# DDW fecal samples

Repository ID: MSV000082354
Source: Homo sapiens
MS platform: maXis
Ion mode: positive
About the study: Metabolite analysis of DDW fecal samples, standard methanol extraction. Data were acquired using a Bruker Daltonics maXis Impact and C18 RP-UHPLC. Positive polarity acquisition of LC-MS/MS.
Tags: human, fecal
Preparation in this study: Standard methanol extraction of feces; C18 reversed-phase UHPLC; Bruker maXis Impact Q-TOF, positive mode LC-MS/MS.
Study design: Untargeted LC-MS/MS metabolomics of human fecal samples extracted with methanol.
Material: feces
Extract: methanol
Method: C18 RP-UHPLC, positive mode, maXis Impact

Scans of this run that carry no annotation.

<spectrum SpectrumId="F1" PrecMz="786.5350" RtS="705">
<x>124.087 125.072 125.086 126.071 357.279 439.204 440.205 495.263 496.263 551.327 552.333 553.335 607.390 608.393 609.406 663.455 664.455 665.456</x>
<h>1000 65 123 71 36 82 41 373 151 471 230 53 760 195 40 390 259 57</h>
</spectrum>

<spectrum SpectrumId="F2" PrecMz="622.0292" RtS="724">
<x>287.948 289.942 291.938 331.953 333.951 351.959 353.955 373.966 393.971 395.969 413.976 415.972 455.988 457.983 475.994 477.989 478.987 540.006 541.008 558.017 622.029</x>
<h>6 8 5 12 6 9 6 6 28 6 17 18 23 7 27 51 5 118 16 42 1000</h>
</spectrum>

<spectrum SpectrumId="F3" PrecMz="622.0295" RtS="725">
<x>289.943 331.953 333.950 351.961 353.957 373.965 393.971 395.967 413.977 415.972 455.987 457.983 475.994 477.990 478.990 540.006 541.009 558.016 559.019 622.029</x>
<h>7 12 5 9 6 5 26 6 17 17 24 8 27 48 5 118 16 44 5 1000</h>
</spectrum>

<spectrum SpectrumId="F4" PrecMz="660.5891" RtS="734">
<x>283.263 284.272 309.275</x>
<h>1000 183 52</h>
</spectrum>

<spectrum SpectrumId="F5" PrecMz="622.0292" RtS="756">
<x>289.944 291.939 331.954 351.960 393.971 395.966 413.977 415.971 455.988 457.983 475.993 477.990 478.987 540.006 541.009 558.017 559.019 622.029</x>
<h>8 5 14 9 25 6 16 19 22 8 27 47 6 117 13 48 6 1000</h>
</spectrum>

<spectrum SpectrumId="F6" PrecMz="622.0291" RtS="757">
<x>289.942 291.939 331.953 351.959 353.956 373.964 393.970 413.977 415.973 455.987 457.983 475.992 477.989 478.988 540.006 541.009 558.016 559.019 622.029</x>
<h>9 5 13 12 6 6 29 16 18 25 7 26 45 7 115 16 44 5 1000</h>
</spectrum>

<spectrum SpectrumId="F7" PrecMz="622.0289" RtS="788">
<x>269.939 287.951 289.941 290.926 311.948 329.959 331.952 333.951 351.958 353.957 354.940 373.962 391.978 393.971 395.967 413.977 415.972 455.986 457.985 475.993 477.990 478.990 540.006 541.006 558.017 622.029</x>
<h>5 6 8 6 5 9 14 11 14 10 5 7 6 35 5 18 17 27 6 34 60 5 138 17 52 1000</h>
</spectrum>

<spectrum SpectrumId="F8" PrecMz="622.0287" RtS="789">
<x>90.976 158.963 226.952 248.978 287.947 289.940 290.929 291.938 309.950 331.957 333.943 351.959 352.944 353.947 373.968 393.969 411.983 413.978 415.970 455.991 475.993 477.992 478.988 495.998 540.006 541.004 558.017 622.029</x>
<h>5 13 11 7 8 9 7 8 6 10 6 8 10 7 10 28 9 18 15 38 38 50 6 6 133 16 43 1000</h>
</spectrum>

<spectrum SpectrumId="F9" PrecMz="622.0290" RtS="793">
<x>289.943 331.954 351.962 353.956 393.972 413.978 415.970 455.987 457.987 475.996 477.989 478.987 540.005 541.006 558.016 559.022 622.029</x>
<h>7 14 9 7 32 17 17 22 5 23 52 6 119 14 45 6 1000</h>
</spectrum>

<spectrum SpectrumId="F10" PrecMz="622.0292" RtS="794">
<x>289.944 331.954 333.950 351.961 353.956 393.969 395.967 413.978 415.974 455.987 457.984 475.994 477.989 478.986 540.006 541.005 558.016 559.019 622.029</x>
<h>6 16 5 12 5 26 5 17 18 21 7 27 47 6 125 14 43 7 1000</h>
</spectrum>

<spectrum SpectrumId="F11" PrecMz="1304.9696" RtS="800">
<x>622.028 623.034 701.961 702.961 703.961 704.958 711.962 713.965 1304.975</x>
<h>58 30 1000 163 474 57 67 51 160</h>
</spectrum>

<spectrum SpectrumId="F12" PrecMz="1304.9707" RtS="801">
<x>248.897 622.031 701.960 702.962 703.961 704.961 705.974 711.958 1304.979</x>
<h>32 100 1000 126 547 73 44 86 89</h>
</spectrum>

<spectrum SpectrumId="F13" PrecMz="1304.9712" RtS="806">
<x>622.029 701.962 702.965 703.961 704.959 711.958 713.955 1304.973</x>
<h>40 1000 146 477 55 77 61 137</h>
</spectrum>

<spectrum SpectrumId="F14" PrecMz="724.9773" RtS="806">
<x>582.020 602.016 622.026 637.933 663.937 681.967 682.958 701.961 702.963 703.963 711.960 713.962 724.981</x>
<h>57 86 68 48 51 106 43 1000 206 391 162 50 45</h>
</spectrum>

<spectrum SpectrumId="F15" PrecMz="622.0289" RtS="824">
<x>289.943 331.953 351.960 353.955 393.971 413.977 415.973 455.989 457.984 475.994 477.989 478.989 540.006 541.009 558.017 622.029</x>
<h>7 13 13 7 26 18 20 22 8 30 49 6 120 18 42 1000</h>
</spectrum>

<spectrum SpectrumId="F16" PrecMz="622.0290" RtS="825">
<x>289.943 329.958 331.953 351.959 353.958 393.970 395.967 413.975 415.972 455.986 457.986 475.994 477.989 478.988 540.006 541.010 558.017 622.029</x>
<h>7 5 12 10 5 27 6 17 16 23 7 28 53 5 123 14 45 1000</h>
</spectrum>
